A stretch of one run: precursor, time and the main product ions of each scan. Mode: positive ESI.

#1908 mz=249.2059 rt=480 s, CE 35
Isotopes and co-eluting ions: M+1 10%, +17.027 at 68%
pic 86.098 intensité 5
pic 101.061 intensité 20
pic 114.969 intensité 100
pic 117.135 intensité 27
pic 133.042 intensité 7
pic 174.917 intensité 23
pic 193.144 intensité 8
pic 203.033 intensité 6
pic 205.138 intensité 15
pic 231.017 intensité 28

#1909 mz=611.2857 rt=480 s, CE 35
pic 195.110 intensité 12
pic 366.199 intensité 12
pic 397.232 intensité 43
pic 398.241 intensité 94
pic 399.268 intensité 17
pic 437.254 intensité 14
pic 448.175 intensité 47
pic 449.222 intensité 100
pic 450.289 intensité 19
pic 578.266 intensité 32

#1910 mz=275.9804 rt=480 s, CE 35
pic 185.996 intensité 16
pic 204.111 intensité 36
pic 212.184 intensité 19
pic 230.005 intensité 100
pic 234.904 intensité 29
pic 245.873 intensité 15
pic 248.116 intensité 35
pic 257.119 intensité 17
pic 258.133 intensité 90
pic 260.039 intensité 22

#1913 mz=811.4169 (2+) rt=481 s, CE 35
pic 666.531 intensité 9
pic 680.069 intensité 48
pic 681.107 intensité 10
pic 722.634 intensité 15
pic 736.572 intensité 100
pic 737.461 intensité 20
pic 787.795 intensité 11
pic 788.674 intensité 16
pic 1164.547 intensité 18
pic 1165.488 intensité 11

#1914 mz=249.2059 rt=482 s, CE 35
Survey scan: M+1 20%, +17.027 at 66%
pic 101.003 intensité 7
pic 115.152 intensité 27
pic 117.049 intensité 14
pic 173.075 intensité 100
pic 174.942 intensité 8
pic 230.971 intensité 11

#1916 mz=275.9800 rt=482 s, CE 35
pic 186.038 intensité 31
pic 211.965 intensité 31
pic 213.881 intensité 38
pic 229.256 intensité 40
pic 230.075 intensité 68
pic 232.088 intensité 22
pic 234.261 intensité 22
pic 235.051 intensité 61
pic 248.062 intensité 42
pic 258.137 intensité 100

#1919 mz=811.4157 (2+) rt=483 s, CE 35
pic 679.826 intensité 44
pic 680.487 intensité 51
pic 722.536 intensité 21
pic 736.336 intensité 94
pic 737.033 intensité 100
pic 788.087 intensité 27
pic 793.721 intensité 13
pic 1065.450 intensité 14
pic 1164.568 intensité 30
pic 1165.553 intensité 20

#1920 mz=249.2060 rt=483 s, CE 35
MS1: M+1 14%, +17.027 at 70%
pic 101.090 intensité 7
pic 117.030 intensité 14
pic 173.189 intensité 100
pic 174.980 intensité 7
pic 205.126 intensité 5
pic 230.950 intensité 11

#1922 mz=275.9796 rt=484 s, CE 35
pic 186.078 intensité 43
pic 203.942 intensité 42
pic 205.202 intensité 19
pic 212.131 intensité 18
pic 214.089 intensité 25
pic 229.954 intensité 100
pic 234.263 intensité 18
pic 234.924 intensité 48
pic 248.005 intensité 35
pic 258.217 intensité 80

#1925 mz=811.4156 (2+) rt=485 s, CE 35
pic 666.120 intensité 12
pic 680.055 intensité 47
pic 681.006 intensité 10
pic 722.614 intensité 13
pic 736.616 intensité 100
pic 737.532 intensité 15
pic 788.167 intensité 17
pic 793.747 intensité 8
pic 1164.548 intensité 16
pic 1165.548 intensité 12

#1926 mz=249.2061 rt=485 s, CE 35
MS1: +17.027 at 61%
pic 101.055 intensité 7
pic 115.050 intensité 30
pic 117.117 intensité 13
pic 172.973 intensité 100
pic 175.127 intensité 5
pic 230.964 intensité 12

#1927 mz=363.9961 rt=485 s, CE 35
pic 152.118 intensité 29
pic 273.888 intensité 100
pic 275.985 intensité 15
pic 283.812 intensité 20
pic 290.288 intensité 23
pic 301.767 intensité 21
pic 315.841 intensité 24
pic 318.018 intensité 32
pic 319.897 intensité 98
pic 346.055 intensité 90

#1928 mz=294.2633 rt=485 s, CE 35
pic 204.145 intensité 4
pic 231.883 intensité 6
pic 233.095 intensité 9
pic 248.160 intensité 15
pic 249.048 intensité 100
pic 250.023 intensité 26
pic 263.966 intensité 18
pic 276.035 intensité 11

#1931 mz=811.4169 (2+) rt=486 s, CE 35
pic 665.799 intensité 7
pic 680.076 intensité 48
pic 681.026 intensité 10
pic 722.610 intensité 11
pic 736.562 intensité 100
pic 737.502 intensité 16
pic 787.859 intensité 9
pic 788.573 intensité 11
pic 1164.543 intensité 16
pic 1165.525 intensité 10

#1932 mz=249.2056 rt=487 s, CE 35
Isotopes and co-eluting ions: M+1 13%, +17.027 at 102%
pic 101.084 intensité 7
pic 114.981 intensité 30
pic 117.071 intensité 14
pic 172.995 intensité 100
pic 175.010 intensité 8
pic 230.986 intensité 9

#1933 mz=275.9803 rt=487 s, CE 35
pic 186.047 intensité 34
pic 188.939 intensité 13
pic 204.140 intensité 22
pic 211.850 intensité 15
pic 214.025 intensité 34
pic 216.049 intensité 13
pic 230.098 intensité 81
pic 235.101 intensité 23
pic 248.046 intensité 37
pic 257.940 intensité 100

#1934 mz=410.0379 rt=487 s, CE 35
pic 276.190 intensité 18
pic 318.949 intensité 38
pic 320.075 intensité 90
pic 323.022 intensité 19
pic 331.803 intensité 10
pic 341.919 intensité 100
pic 342.728 intensité 10
pic 364.017 intensité 20
pic 391.340 intensité 25
pic 392.129 intensité 54

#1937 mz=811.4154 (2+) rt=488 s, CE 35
pic 666.464 intensité 10
pic 680.111 intensité 52
pic 722.641 intensité 15
pic 736.606 intensité 100
pic 737.602 intensité 23
pic 788.116 intensité 15
pic 793.225 intensité 8
pic 1065.492 intensité 8
pic 1164.536 intensité 19
pic 1165.568 intensité 9

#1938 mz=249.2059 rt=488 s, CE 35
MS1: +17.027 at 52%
pic 101.102 intensité 7
pic 115.022 intensité 33
pic 117.065 intensité 13
pic 173.003 intensité 100
pic 175.079 intensité 8
pic 230.957 intensité 11

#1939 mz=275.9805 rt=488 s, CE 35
pic 189.103 intensité 13
pic 204.048 intensité 14
pic 212.035 intensité 32
pic 214.111 intensité 19
pic 229.984 intensité 75
pic 232.052 intensité 17
pic 235.027 intensité 32
pic 247.871 intensité 25
pic 257.274 intensité 31
pic 258.064 intensité 100

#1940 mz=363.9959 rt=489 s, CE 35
pic 256.085 intensité 22
pic 272.211 intensité 17
pic 274.060 intensité 100
pic 296.892 intensité 21
pic 302.000 intensité 38
pic 304.030 intensité 28
pic 318.001 intensité 14
pic 319.284 intensité 22
pic 320.177 intensité 41
pic 346.181 intensité 56

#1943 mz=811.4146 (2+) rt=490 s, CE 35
pic 679.833 intensité 29
pic 680.547 intensité 28
pic 722.841 intensité 14
pic 736.572 intensité 100
pic 737.474 intensité 18
pic 787.857 intensité 10
pic 788.524 intensité 13
pic 793.164 intensité 8
pic 1164.502 intensité 16
pic 1165.568 intensité 9

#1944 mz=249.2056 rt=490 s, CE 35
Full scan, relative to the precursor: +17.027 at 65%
pic 101.070 intensité 8
pic 114.999 intensité 37
pic 117.098 intensité 14
pic 173.152 intensité 100
pic 174.978 intensité 8
pic 231.058 intensité 10

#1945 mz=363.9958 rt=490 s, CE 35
pic 152.174 intensité 34
pic 230.146 intensité 14
pic 256.022 intensité 8
pic 273.999 intensité 100
pic 303.946 intensité 19
pic 318.137 intensité 15
pic 319.938 intensité 53
pic 323.044 intensité 9
pic 345.888 intensité 65
pic 346.859 intensité 9

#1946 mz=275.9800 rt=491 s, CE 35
pic 186.043 intensité 38
pic 203.817 intensité 21
pic 212.164 intensité 20
pic 214.021 intensité 22
pic 230.109 intensité 100
pic 232.118 intensité 18
pic 235.054 intensité 13
pic 248.064 intensité 36
pic 257.306 intensité 27
pic 257.972 intensité 91

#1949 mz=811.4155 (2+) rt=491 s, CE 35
pic 666.076 intensité 17
pic 680.138 intensité 74
pic 681.052 intensité 13
pic 722.671 intensité 20
pic 736.354 intensité 100
pic 737.075 intensité 92
pic 788.129 intensité 25
pic 793.610 intensité 15
pic 1164.563 intensité 28
pic 1165.549 intensité 15

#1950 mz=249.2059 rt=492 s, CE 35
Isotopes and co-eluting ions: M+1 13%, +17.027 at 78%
pic 101.086 intensité 6
pic 114.966 intensité 28
pic 117.100 intensité 11
pic 173.091 intensité 100
pic 175.065 intensité 7
pic 203.038 intensité 4
pic 231.010 intensité 11

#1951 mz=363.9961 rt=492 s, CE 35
pic 152.055 intensité 28
pic 217.068 intensité 12
pic 274.047 intensité 100
pic 304.097 intensité 38
pic 318.025 intensité 15
pic 319.936 intensité 99
pic 327.890 intensité 16
pic 333.927 intensité 14
pic 345.428 intensité 31
pic 346.160 intensité 42

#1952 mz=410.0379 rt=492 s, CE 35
pic 307.125 intensité 22
pic 319.052 intensité 26
pic 320.106 intensité 99
pic 323.026 intensité 26
pic 341.408 intensité 22
pic 342.047 intensité 100
pic 363.794 intensité 21
pic 391.233 intensité 42
pic 392.026 intensité 56
pic 394.797 intensité 30

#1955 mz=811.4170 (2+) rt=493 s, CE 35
pic 680.080 intensité 71
pic 681.003 intensité 17
pic 722.714 intensité 19
pic 736.372 intensité 100
pic 737.072 intensité 84
pic 787.866 intensité 15
pic 788.661 intensité 23
pic 793.265 intensité 13
pic 1164.518 intensité 28
pic 1165.521 intensité 16

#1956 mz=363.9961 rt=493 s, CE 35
pic 239.923 intensité 11
pic 271.869 intensité 11
pic 274.075 intensité 82
pic 304.026 intensité 29
pic 317.807 intensité 16
pic 320.000 intensité 100
pic 334.150 intensité 22
pic 344.657 intensité 25
pic 346.060 intensité 61
pic 355.059 intensité 40

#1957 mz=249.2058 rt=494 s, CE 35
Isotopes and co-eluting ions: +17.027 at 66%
pic 101.056 intensité 5
pic 114.972 intensité 34
pic 117.033 intensité 12
pic 173.029 intensité 100
pic 175.151 intensité 7
pic 203.076 intensité 4
pic 205.144 intensité 4
pic 230.902 intensité 14

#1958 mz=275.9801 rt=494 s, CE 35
pic 186.033 intensité 51
pic 188.054 intensité 17
pic 188.939 intensité 13
pic 203.884 intensité 14
pic 211.973 intensité 23
pic 214.091 intensité 13
pic 230.091 intensité 82
pic 235.075 intensité 29
pic 248.175 intensité 42
pic 258.073 intensité 100

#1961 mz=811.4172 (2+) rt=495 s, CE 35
pic 666.086 intensité 14
pic 679.815 intensité 24
pic 680.493 intensité 29
pic 722.665 intensité 11
pic 736.559 intensité 100
pic 737.557 intensité 15
pic 788.127 intensité 17
pic 793.234 intensité 9
pic 1164.526 intensité 15
pic 1165.575 intensité 9

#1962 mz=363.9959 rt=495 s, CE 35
pic 152.070 intensité 27
pic 230.076 intensité 17
pic 255.964 intensité 14
pic 274.076 intensité 100
pic 302.286 intensité 13
pic 303.912 intensité 38
pic 318.131 intensité 16
pic 320.048 intensité 74
pic 333.890 intensité 21
pic 346.232 intensité 36

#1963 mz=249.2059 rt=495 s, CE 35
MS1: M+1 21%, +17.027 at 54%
pic 115.055 intensité 38
pic 117.022 intensité 13
pic 173.087 intensité 100
pic 175.089 intensité 8
pic 231.011 intensité 9

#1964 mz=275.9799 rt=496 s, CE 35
pic 186.019 intensité 34
pic 188.983 intensité 15
pic 203.826 intensité 22
pic 205.068 intensité 12
pic 211.949 intensité 14
pic 214.027 intensité 23
pic 229.887 intensité 100
pic 232.010 intensité 18
pic 258.263 intensité 62
pic 273.872 intensité 9

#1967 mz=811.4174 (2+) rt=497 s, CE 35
pic 666.525 intensité 8
pic 680.073 intensité 39
pic 681.019 intensité 9
pic 722.636 intensité 12
pic 736.571 intensité 100
pic 737.491 intensité 15
pic 788.099 intensité 18
pic 793.097 intensité 7
pic 1164.535 intensité 17
pic 1165.555 intensité 10

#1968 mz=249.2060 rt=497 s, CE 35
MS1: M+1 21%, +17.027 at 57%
pic 101.046 intensité 5
pic 114.955 intensité 30
pic 117.102 intensité 11
pic 173.007 intensité 100
pic 175.013 intensité 7
pic 205.107 intensité 4
pic 231.153 intensité 11

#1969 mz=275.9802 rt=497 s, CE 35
pic 186.194 intensité 34
pic 203.938 intensité 42
pic 212.026 intensité 9
pic 213.989 intensité 44
pic 230.062 intensité 100
pic 235.159 intensité 20
pic 246.071 intensité 18
pic 248.071 intensité 30
pic 257.132 intensité 21
pic 258.000 intensité 72

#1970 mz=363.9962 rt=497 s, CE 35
pic 152.088 intensité 11
pic 229.826 intensité 7
pic 257.884 intensité 10
pic 273.997 intensité 87
pic 301.673 intensité 14
pic 304.096 intensité 34
pic 316.020 intensité 7
pic 317.886 intensité 16
pic 319.973 intensité 100
pic 345.949 intensité 27

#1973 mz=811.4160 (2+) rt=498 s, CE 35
pic 666.101 intensité 12
pic 679.781 intensité 29
pic 680.531 intensité 29
pic 722.652 intensité 13
pic 736.571 intensité 100
pic 737.479 intensité 19
pic 787.893 intensité 11
pic 788.610 intensité 12
pic 1164.574 intensité 16
pic 1165.568 intensité 9

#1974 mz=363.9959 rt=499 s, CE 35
pic 152.170 intensité 23
pic 230.065 intensité 10
pic 272.065 intensité 12
pic 273.996 intensité 100
pic 303.913 intensité 39
pic 315.894 intensité 11
pic 318.047 intensité 16
pic 320.056 intensité 91
pic 333.827 intensité 9
pic 346.003 intensité 57

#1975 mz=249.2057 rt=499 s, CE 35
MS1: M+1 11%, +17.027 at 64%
pic 101.055 intensité 7
pic 117.090 intensité 13
pic 173.013 intensité 100
pic 175.010 intensité 8
pic 203.024 intensité 5
pic 205.021 intensité 5
pic 230.907 intensité 11

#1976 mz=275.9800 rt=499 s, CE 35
pic 185.995 intensité 34
pic 192.161 intensité 10
pic 204.048 intensité 29
pic 212.009 intensité 24
pic 214.036 intensité 21
pic 230.021 intensité 100
pic 231.989 intensité 12
pic 235.008 intensité 34
pic 247.993 intensité 34
pic 257.818 intensité 74

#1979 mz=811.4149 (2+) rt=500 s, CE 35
pic 666.103 intensité 18
pic 679.829 intensité 23
pic 680.510 intensité 36
pic 722.456 intensité 9
pic 723.103 intensité 8
pic 736.599 intensité 100
pic 737.498 intensité 23
pic 788.075 intensité 16
pic 1164.464 intensité 16
pic 1165.549 intensité 12

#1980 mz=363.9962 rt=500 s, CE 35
pic 152.098 intensité 33
pic 255.973 intensité 27
pic 274.063 intensité 92
pic 302.076 intensité 16
pic 303.881 intensité 27
pic 316.025 intensité 19
pic 317.866 intensité 15
pic 319.934 intensité 100
pic 322.903 intensité 14
pic 346.034 intensité 50

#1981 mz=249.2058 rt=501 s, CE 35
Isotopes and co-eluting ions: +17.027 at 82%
pic 101.013 intensité 6
pic 115.053 intensité 26
pic 117.134 intensité 13
pic 173.007 intensité 100
pic 175.081 intensité 6
pic 205.042 intensité 5
pic 231.044 intensité 11

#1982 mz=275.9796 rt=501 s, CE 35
pic 151.181 intensité 16
pic 186.043 intensité 35
pic 204.048 intensité 17
pic 210.248 intensité 16
pic 214.123 intensité 19
pic 230.069 intensité 100
pic 235.077 intensité 25
pic 248.121 intensité 21
pic 257.221 intensité 42
pic 258.083 intensité 100

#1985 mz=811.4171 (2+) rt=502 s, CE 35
pic 666.066 intensité 12
pic 680.091 intensité 48
pic 681.067 intensité 11
pic 722.389 intensité 9
pic 736.589 intensité 100
pic 737.571 intensité 19
pic 788.125 intensité 16
pic 793.247 intensité 8
pic 1164.608 intensité 15
pic 1165.558 intensité 9

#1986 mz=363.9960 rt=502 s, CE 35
pic 257.999 intensité 14
pic 273.905 intensité 100
pic 303.925 intensité 46
pic 306.231 intensité 19
pic 317.904 intensité 24
pic 319.367 intensité 15
pic 320.058 intensité 44
pic 323.032 intensité 12
pic 345.035 intensité 11
pic 346.030 intensité 69

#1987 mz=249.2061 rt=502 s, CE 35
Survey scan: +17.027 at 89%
pic 100.969 intensité 6
pic 115.082 intensité 34
pic 117.031 intensité 12
pic 172.983 intensité 100
pic 175.174 intensité 6
pic 203.052 intensité 6
pic 230.985 intensité 13

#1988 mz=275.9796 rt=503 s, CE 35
pic 186.055 intensité 50
pic 188.963 intensité 27
pic 212.158 intensité 27
pic 214.135 intensité 25
pic 230.054 intensité 100
pic 232.018 intensité 22
pic 234.014 intensité 22
pic 234.973 intensité 32
pic 247.933 intensité 35
pic 258.156 intensité 86

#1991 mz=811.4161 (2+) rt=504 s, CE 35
pic 666.043 intensité 19
pic 679.808 intensité 44
pic 680.514 intensité 40
pic 722.627 intensité 20
pic 736.300 intensité 75
pic 737.041 intensité 100
pic 788.142 intensité 23
pic 793.124 intensité 10
pic 1164.518 intensité 22
pic 1165.663 intensité 11

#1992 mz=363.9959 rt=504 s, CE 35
pic 152.155 intensité 42
pic 216.951 intensité 15
pic 229.763 intensité 19
pic 273.991 intensité 100
pic 301.687 intensité 16
pic 304.091 intensité 19
pic 319.697 intensité 78
pic 333.942 intensité 20
pic 345.348 intensité 14
pic 346.087 intensité 41

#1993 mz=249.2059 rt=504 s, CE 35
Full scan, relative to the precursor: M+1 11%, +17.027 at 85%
pic 101.036 intensité 6
pic 115.023 intensité 33
pic 117.050 intensité 13
pic 173.011 intensité 100
pic 175.071 intensité 7
pic 231.054 intensité 7

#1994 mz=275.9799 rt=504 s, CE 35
pic 186.016 intensité 35
pic 190.029 intensité 9
pic 203.890 intensité 26
pic 212.087 intensité 19
pic 213.985 intensité 25
pic 229.962 intensité 100
pic 232.067 intensité 10
pic 248.070 intensité 14
pic 258.079 intensité 53
pic 259.175 intensité 9

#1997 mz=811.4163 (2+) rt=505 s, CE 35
pic 666.544 intensité 8
pic 680.083 intensité 49
pic 680.991 intensité 9
pic 722.592 intensité 13
pic 736.609 intensité 100
pic 737.539 intensité 14
pic 788.107 intensité 22
pic 1065.456 intensité 8
pic 1164.544 intensité 17
pic 1165.534 intensité 11

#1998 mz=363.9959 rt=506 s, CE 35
pic 152.067 intensité 41
pic 230.084 intensité 11
pic 273.982 intensité 100
pic 301.976 intensité 20
pic 303.054 intensité 12
pic 303.957 intensité 39
pic 318.061 intensité 13
pic 320.011 intensité 89
pic 345.905 intensité 41
pic 352.398 intensité 14

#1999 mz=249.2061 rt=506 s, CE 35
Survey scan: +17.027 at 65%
pic 101.077 intensité 6
pic 115.064 intensité 36
pic 117.053 intensité 17
pic 173.016 intensité 100
pic 175.100 intensité 5
pic 202.932 intensité 6
pic 205.116 intensité 6
pic 230.933 intensité 16

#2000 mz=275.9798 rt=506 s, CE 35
pic 186.005 intensité 28
pic 204.054 intensité 21
pic 214.081 intensité 29
pic 229.999 intensité 100
pic 231.059 intensité 16
pic 232.168 intensité 24
pic 234.998 intensité 32
pic 248.106 intensité 29
pic 257.160 intensité 34
pic 258.061 intensité 98

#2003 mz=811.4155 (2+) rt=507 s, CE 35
pic 666.128 intensité 12
pic 679.852 intensité 28
pic 680.575 intensité 35
pic 723.071 intensité 11
pic 736.662 intensité 100
pic 737.634 intensité 19
pic 787.858 intensité 7
pic 788.627 intensité 16
pic 1164.584 intensité 16
pic 1165.553 intensité 10

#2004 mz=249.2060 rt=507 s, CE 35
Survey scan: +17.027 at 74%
pic 101.097 intensité 5
pic 114.985 intensité 27
pic 117.125 intensité 11
pic 173.039 intensité 100
pic 175.055 intensité 6
pic 231.048 intensité 7

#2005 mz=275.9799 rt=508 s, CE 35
pic 186.154 intensité 14
pic 188.894 intensité 15
pic 212.143 intensité 16
pic 230.119 intensité 65
pic 231.874 intensité 13
pic 234.971 intensité 14
pic 239.982 intensité 23
pic 248.054 intensité 48
pic 257.263 intensité 27
pic 258.034 intensité 100

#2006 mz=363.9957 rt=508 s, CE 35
pic 152.157 intensité 48
pic 230.100 intensité 16
pic 256.050 intensité 16
pic 274.055 intensité 76
pic 302.151 intensité 16
pic 303.969 intensité 35
pic 320.065 intensité 100
pic 322.858 intensité 12
pic 333.966 intensité 13
pic 345.826 intensité 66

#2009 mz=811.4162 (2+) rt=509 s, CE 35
pic 666.055 intensité 14
pic 680.092 intensité 54
pic 680.937 intensité 11
pic 722.563 intensité 12
pic 736.607 intensité 100
pic 737.497 intensité 25
pic 788.063 intensité 20
pic 793.225 intensité 10
pic 1164.573 intensité 16
pic 1165.569 intensité 11

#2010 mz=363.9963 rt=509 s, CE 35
pic 151.914 intensité 31
pic 230.051 intensité 20
pic 257.835 intensité 23
pic 274.049 intensité 44
pic 301.951 intensité 25
pic 304.082 intensité 47
pic 317.816 intensité 14
pic 319.881 intensité 100
pic 345.842 intensité 60
pic 347.903 intensité 14

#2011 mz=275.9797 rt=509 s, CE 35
pic 186.092 intensité 32
pic 187.051 intensité 10
pic 211.951 intensité 14
pic 229.966 intensité 98
pic 231.869 intensité 25
pic 233.232 intensité 11
pic 235.047 intensité 21
pic 248.080 intensité 17
pic 257.302 intensité 33
pic 258.011 intensité 100

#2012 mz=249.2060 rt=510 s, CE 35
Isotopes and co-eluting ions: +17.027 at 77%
pic 101.116 intensité 5
pic 115.021 intensité 36
pic 117.071 intensité 15
pic 173.134 intensité 100
pic 174.938 intensité 9
pic 231.040 intensité 8

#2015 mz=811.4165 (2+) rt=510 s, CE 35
pic 665.810 intensité 9
pic 680.088 intensité 45
pic 681.042 intensité 10
pic 723.051 intensité 9
pic 736.587 intensité 100
pic 737.511 intensité 18
pic 787.867 intensité 11
pic 788.562 intensité 11
pic 1164.562 intensité 17
pic 1165.564 intensité 11

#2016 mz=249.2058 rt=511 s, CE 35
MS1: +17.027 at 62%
pic 101.035 intensité 4
pic 114.969 intensité 30
pic 117.103 intensité 12
pic 173.060 intensité 100
pic 174.957 intensité 8
pic 230.970 intensité 11

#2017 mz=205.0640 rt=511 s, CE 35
pic 159.081 intensité 94
pic 187.978 intensité 100

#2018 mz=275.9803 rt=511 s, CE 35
pic 160.152 intensité 14
pic 185.970 intensité 28
pic 203.891 intensité 24
pic 214.119 intensité 23
pic 231.953 intensité 16
pic 234.152 intensité 18
pic 234.996 intensité 36
pic 248.199 intensité 37
pic 257.224 intensité 42
pic 258.086 intensité 100

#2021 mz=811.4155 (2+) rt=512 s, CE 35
pic 666.080 intensité 11
pic 679.808 intensité 21
pic 680.554 intensité 29
pic 722.649 intensité 11
pic 736.594 intensité 100
pic 737.592 intensité 13
pic 788.144 intensité 16
pic 793.558 intensité 8
pic 1164.588 intensité 16
pic 1165.492 intensité 9

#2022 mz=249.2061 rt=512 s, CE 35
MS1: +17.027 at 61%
pic 101.067 intensité 5
pic 117.051 intensité 11
pic 173.079 intensité 100
pic 175.148 intensité 8
pic 231.066 intensité 7

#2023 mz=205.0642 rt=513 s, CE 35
pic 159.035 intensité 90
pic 188.022 intensité 100

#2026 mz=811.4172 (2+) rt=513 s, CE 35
pic 665.756 intensité 7
pic 680.068 intensité 47
pic 680.980 intensité 9
pic 722.667 intensité 14
pic 736.594 intensité 100
pic 737.496 intensité 19
pic 788.145 intensité 19
pic 793.162 intensité 7
pic 1164.556 intensité 17
pic 1165.550 intensité 10

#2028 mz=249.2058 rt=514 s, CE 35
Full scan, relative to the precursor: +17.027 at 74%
pic 101.025 intensité 5
pic 114.975 intensité 34
pic 117.121 intensité 13
pic 173.010 intensité 100
pic 175.136 intensité 7
pic 230.914 intensité 9

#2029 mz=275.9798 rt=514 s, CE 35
pic 186.046 intensité 34
pic 203.945 intensité 56
pic 214.067 intensité 24
pic 229.061 intensité 19
pic 230.025 intensité 66
pic 232.050 intensité 19
pic 235.092 intensité 29
pic 246.092 intensité 27
pic 247.947 intensité 35
pic 258.163 intensité 100

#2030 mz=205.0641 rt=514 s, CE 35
pic 159.075 intensité 97
pic 188.102 intensité 100

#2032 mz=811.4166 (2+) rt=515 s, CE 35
pic 666.478 intensité 8
pic 680.077 intensité 48
pic 680.989 intensité 8
pic 723.284 intensité 8
pic 736.590 intensité 100
pic 737.474 intensité 16
pic 788.098 intensité 17
pic 1065.462 intensité 7
pic 1164.516 intensité 16
pic 1165.501 intensité 10

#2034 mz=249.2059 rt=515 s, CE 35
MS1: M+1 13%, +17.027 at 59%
pic 100.999 intensité 5
pic 115.046 intensité 32
pic 117.126 intensité 15
pic 173.106 intensité 100
pic 174.940 intensité 9
pic 231.041 intensité 9

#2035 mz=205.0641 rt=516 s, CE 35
pic 159.048 intensité 91
pic 188.004 intensité 100

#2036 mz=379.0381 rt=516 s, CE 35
pic 310.013 intensité 36
pic 310.977 intensité 100

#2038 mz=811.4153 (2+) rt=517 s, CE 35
pic 666.065 intensité 22
pic 679.792 intensité 41
pic 680.514 intensité 41
pic 722.566 intensité 18
pic 736.318 intensité 88
pic 737.051 intensité 100
pic 788.079 intensité 31
pic 793.626 intensité 12
pic 1164.509 intensité 25
pic 1165.543 intensité 17

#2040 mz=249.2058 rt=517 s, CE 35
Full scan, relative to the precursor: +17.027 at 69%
pic 101.131 intensité 6
pic 114.955 intensité 31
pic 117.005 intensité 11
pic 173.001 intensité 100
pic 175.041 intensité 8
pic 230.958 intensité 9

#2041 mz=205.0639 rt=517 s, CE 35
pic 159.087 intensité 95
pic 188.021 intensité 100

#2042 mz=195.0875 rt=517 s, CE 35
pic 138.036 intensité 100
pic 177.069 intensité 13

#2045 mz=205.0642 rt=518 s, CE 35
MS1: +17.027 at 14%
pic 159.057 intensité 94
pic 188.026 intensité 100

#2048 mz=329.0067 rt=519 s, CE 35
pic 187.029 intensité 28
pic 250.860 intensité 82
pic 253.007 intensité 100
pic 268.969 intensité 93
pic 283.118 intensité 71
pic 285.175 intensité 50
pic 286.119 intensité 32
pic 287.992 intensité 76
pic 305.688 intensité 22
pic 310.727 intensité 68

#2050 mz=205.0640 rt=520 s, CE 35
pic 159.034 intensité 93
pic 187.989 intensité 100

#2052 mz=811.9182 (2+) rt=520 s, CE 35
pic 666.436 intensité 19
pic 680.337 intensité 44
pic 681.121 intensité 22
pic 722.962 intensité 15
pic 736.783 intensité 100
pic 737.523 intensité 46
pic 788.540 intensité 23
pic 802.214 intensité 8
pic 1164.646 intensité 10
pic 1165.587 intensité 17

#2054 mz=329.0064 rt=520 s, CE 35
pic 174.978 intensité 23
pic 250.857 intensité 41
pic 252.943 intensité 100
pic 268.880 intensité 62
pic 283.034 intensité 41
pic 285.132 intensité 33
pic 285.883 intensité 18
pic 287.993 intensité 76
pic 301.010 intensité 20
pic 311.136 intensité 33

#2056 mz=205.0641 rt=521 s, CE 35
pic 159.101 intensité 86
pic 188.033 intensité 100

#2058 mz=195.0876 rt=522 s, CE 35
pic 138.054 intensité 100
pic 177.130 intensité 14

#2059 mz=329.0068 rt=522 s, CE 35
pic 175.006 intensité 15
pic 251.052 intensité 46
pic 252.988 intensité 100
pic 268.836 intensité 58
pic 283.165 intensité 22
pic 285.099 intensité 32
pic 286.072 intensité 16
pic 287.924 intensité 79
pic 310.373 intensité 26
pic 311.023 intensité 38

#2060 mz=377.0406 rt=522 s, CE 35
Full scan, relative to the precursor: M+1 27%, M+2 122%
pic 307.981 intensité 35
pic 308.975 intensité 100

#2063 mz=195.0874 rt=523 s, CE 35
pic 138.103 intensité 100
pic 177.027 intensité 14

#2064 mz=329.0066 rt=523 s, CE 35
pic 175.008 intensité 23
pic 187.241 intensité 16
pic 250.971 intensité 52
pic 253.003 intensité 94
pic 268.881 intensité 49
pic 283.066 intensité 29
pic 284.959 intensité 18
pic 287.081 intensité 16
pic 288.000 intensité 100
pic 311.109 intensité 39

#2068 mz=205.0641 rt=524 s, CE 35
pic 159.076 intensité 95
pic 188.020 intensité 100

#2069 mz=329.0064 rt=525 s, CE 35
pic 250.966 intensité 35
pic 252.948 intensité 100
pic 266.875 intensité 15
pic 268.945 intensité 57
pic 283.117 intensité 31
pic 285.013 intensité 23
pic 286.163 intensité 24
pic 287.869 intensité 84
pic 310.227 intensité 21
pic 311.100 intensité 43

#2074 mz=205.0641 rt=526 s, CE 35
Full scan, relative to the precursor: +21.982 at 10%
pic 159.066 intensité 97
pic 188.000 intensité 100

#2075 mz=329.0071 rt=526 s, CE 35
pic 187.187 intensité 20
pic 238.982 intensité 17
pic 251.039 intensité 40
pic 252.913 intensité 100
pic 268.911 intensité 59
pic 283.190 intensité 50
pic 284.919 intensité 33
pic 287.311 intensité 24
pic 288.021 intensité 48
pic 311.181 intensité 27

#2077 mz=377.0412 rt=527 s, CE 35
pic 307.990 intensité 31
pic 308.978 intensité 100

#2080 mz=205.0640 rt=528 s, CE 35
pic 159.066 intensité 99
pic 188.032 intensité 100

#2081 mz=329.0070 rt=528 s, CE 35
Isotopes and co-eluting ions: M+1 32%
pic 174.980 intensité 25
pic 251.025 intensité 49
pic 253.020 intensité 100
pic 268.928 intensité 63
pic 283.038 intensité 32
pic 285.057 intensité 49
pic 286.087 intensité 22
pic 287.794 intensité 86
pic 305.806 intensité 18
pic 311.226 intensité 46

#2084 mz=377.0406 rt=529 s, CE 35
pic 307.972 intensité 35
pic 309.061 intensité 100

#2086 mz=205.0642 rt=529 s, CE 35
pic 159.082 intensité 97
pic 188.032 intensité 100

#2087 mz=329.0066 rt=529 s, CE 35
pic 175.049 intensité 21
pic 249.056 intensité 14
pic 251.028 intensité 45
pic 253.045 intensité 100
pic 268.998 intensité 71
pic 283.055 intensité 36
pic 285.096 intensité 32
pic 287.846 intensité 84
pic 310.270 intensité 19
pic 311.142 intensité 42

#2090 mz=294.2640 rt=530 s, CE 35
pic 248.116 intensité 9
pic 249.089 intensité 100
pic 266.014 intensité 4
pic 276.004 intensité 8

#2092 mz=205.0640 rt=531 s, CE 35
pic 159.086 intensité 92
pic 188.017 intensité 100

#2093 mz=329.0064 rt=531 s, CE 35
pic 175.041 intensité 24
pic 251.183 intensité 44
pic 252.900 intensité 100
pic 268.899 intensité 64
pic 283.041 intensité 28
pic 285.106 intensité 26
pic 286.154 intensité 19
pic 287.896 intensité 85
pic 305.757 intensité 21
pic 310.841 intensité 55

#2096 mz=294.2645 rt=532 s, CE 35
pic 248.058 intensité 11
pic 249.095 intensité 100
pic 276.068 intensité 5

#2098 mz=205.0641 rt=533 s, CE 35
pic 159.085 intensité 91
pic 188.039 intensité 100

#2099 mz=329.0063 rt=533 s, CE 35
pic 174.989 intensité 27
pic 187.240 intensité 18
pic 251.042 intensité 60
pic 252.964 intensité 100
pic 269.028 intensité 63
pic 283.108 intensité 44
pic 285.072 intensité 33
pic 287.213 intensité 28
pic 287.979 intensité 96
pic 311.208 intensité 52

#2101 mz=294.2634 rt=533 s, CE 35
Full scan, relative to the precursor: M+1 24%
pic 204.040 intensité 6
pic 249.060 intensité 100
pic 275.974 intensité 4

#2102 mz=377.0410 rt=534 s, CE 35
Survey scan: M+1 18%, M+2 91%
pic 307.953 intensité 28
pic 308.966 intensité 100

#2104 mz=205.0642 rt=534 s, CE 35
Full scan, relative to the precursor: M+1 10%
pic 159.056 intensité 91
pic 188.066 intensité 100

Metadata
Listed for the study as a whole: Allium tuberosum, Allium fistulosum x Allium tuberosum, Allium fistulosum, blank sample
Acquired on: LTQ-FT (Thermo Fisher Scientific)
Sample: organism: Allium fistulosum x Allium tuberosum; tissue: leaf; cultivar: Nakamidori
Dataset: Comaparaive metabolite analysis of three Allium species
